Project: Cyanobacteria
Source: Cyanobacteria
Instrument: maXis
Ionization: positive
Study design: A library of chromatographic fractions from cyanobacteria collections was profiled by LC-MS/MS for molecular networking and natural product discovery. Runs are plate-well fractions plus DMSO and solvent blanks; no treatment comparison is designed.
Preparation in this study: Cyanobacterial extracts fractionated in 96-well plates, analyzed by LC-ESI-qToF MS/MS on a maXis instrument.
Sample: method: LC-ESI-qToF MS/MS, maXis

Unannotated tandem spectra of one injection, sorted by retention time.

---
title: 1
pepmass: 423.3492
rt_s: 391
productMz: [112.0717, 168.9754, 226.9512, 288.9212, 296.2032, 354.2344, 357.1962, 402.6985, 404.3098, 407.3724, 421.2520, 423.3443]
h: [8, 8, 7, 7, 7, 8, 7, 10, 7, 6, 9, 100]

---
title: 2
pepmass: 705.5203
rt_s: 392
productMz: [132.9845, 196.0636, 226.9516, 229.1362, 238.2238, 362.9246, 396.1156, 430.9087, 447.2670, 602.3572, 617.1728, 702.4827, 703.5944, 705.5113]
h: [8, 7, 8, 7, 7, 11, 7, 17, 8, 7, 8, 7, 7, 100]

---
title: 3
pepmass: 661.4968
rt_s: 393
productMz: [173.1035, 210.0868, 353.2384, 402.1672, 412.9191, 462.2444, 505.2206, 553.2576, 574.1767, 577.2863, 579.2240, 596.4072, 648.4596, 659.6016]
h: [81, 74, 68, 77, 72, 79, 98, 70, 68, 81, 67, 67, 100, 88]

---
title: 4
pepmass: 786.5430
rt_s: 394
productMz: [181.1021, 226.9541, 243.9389, 398.2931, 579.2306, 606.1584, 610.4989, 611.5010, 682.9140, 716.2292, 718.3720, 742.1604, 750.5176, 786.5317]
h: [7, 6, 7, 7, 6, 6, 32, 14, 6, 6, 6, 6, 7, 100]

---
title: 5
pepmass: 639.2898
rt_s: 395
productMz: [235.1281, 451.2154, 465.2319, 504.2440, 507.2675, 535.2825, 537.2937, 551.2665, 552.2740, 554.3069, 560.4437, 562.2493, 579.2653, 637.2983]
h: [48, 78, 75, 51, 51, 71, 51, 52, 78, 52, 52, 63, 100, 51]

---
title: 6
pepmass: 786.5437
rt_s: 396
productMz: [155.1097, 261.2186, 265.2713, 295.2347, 379.9013, 407.1723, 546.4211, 579.2407, 607.6691, 610.5002, 611.4990, 611.5431, 612.4997, 668.3001]
h: [16, 14, 14, 14, 18, 14, 15, 14, 15, 100, 43, 19, 36, 14]

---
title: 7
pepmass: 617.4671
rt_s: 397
productMz: [255.2126, 295.0844, 379.2036, 380.0334, 432.3375, 461.2230, 478.2310, 489.3238, 509.1209, 571.4862, 578.2003, 601.0395, 615.2930, 617.4579]
h: [4, 4, 5, 4, 4, 5, 4, 5, 4, 4, 4, 5, 4, 100]

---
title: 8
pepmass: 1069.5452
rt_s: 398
productMz: [200.9542, 227.9659, 313.1907, 437.1972, 461.1246, 463.2041, 493.3473, 533.2614, 534.2656, 535.2697, 536.2759, 537.2643, 631.3578, 1066.9147]
h: [6, 9, 9, 6, 6, 7, 6, 8, 6, 100, 30, 12, 7, 7]

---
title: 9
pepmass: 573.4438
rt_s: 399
productMz: [96.9868, 97.0652, 241.2100, 325.1948, 339.6512, 399.1799, 440.3615, 488.8441, 539.6498, 551.7053, 551.8737, 560.8026, 571.5718, 573.4359]
h: [8, 7, 9, 7, 7, 9, 7, 7, 8, 8, 7, 8, 8, 100]

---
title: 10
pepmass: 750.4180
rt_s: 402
productMz: [158.9706, 226.9572, 227.9537, 266.0141, 693.3416, 695.3388, 709.3788, 709.4786, 710.3776, 711.3768, 712.3780, 713.3853, 730.6067, 748.5607]
h: [10, 8, 8, 8, 11, 11, 100, 12, 47, 52, 21, 15, 8, 10]

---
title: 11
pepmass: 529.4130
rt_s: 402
productMz: [111.0437, 158.9605, 275.1315, 285.2323, 300.2900, 362.9443, 459.1476, 461.2610, 463.1866, 474.2390, 521.5453, 527.2699, 527.8322, 529.4056]
h: [5, 5, 5, 6, 6, 5, 6, 5, 5, 12, 6, 5, 5, 100]

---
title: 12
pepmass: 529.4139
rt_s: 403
productMz: [202.1069, 246.0530, 343.3069, 417.2299, 431.1793, 438.3334, 474.2478, 475.3841, 505.2569, 505.8163, 511.5216, 527.1954, 527.3235, 529.4061]
h: [2, 2, 2, 2, 2, 2, 3, 2, 3, 2, 2, 2, 3, 100]
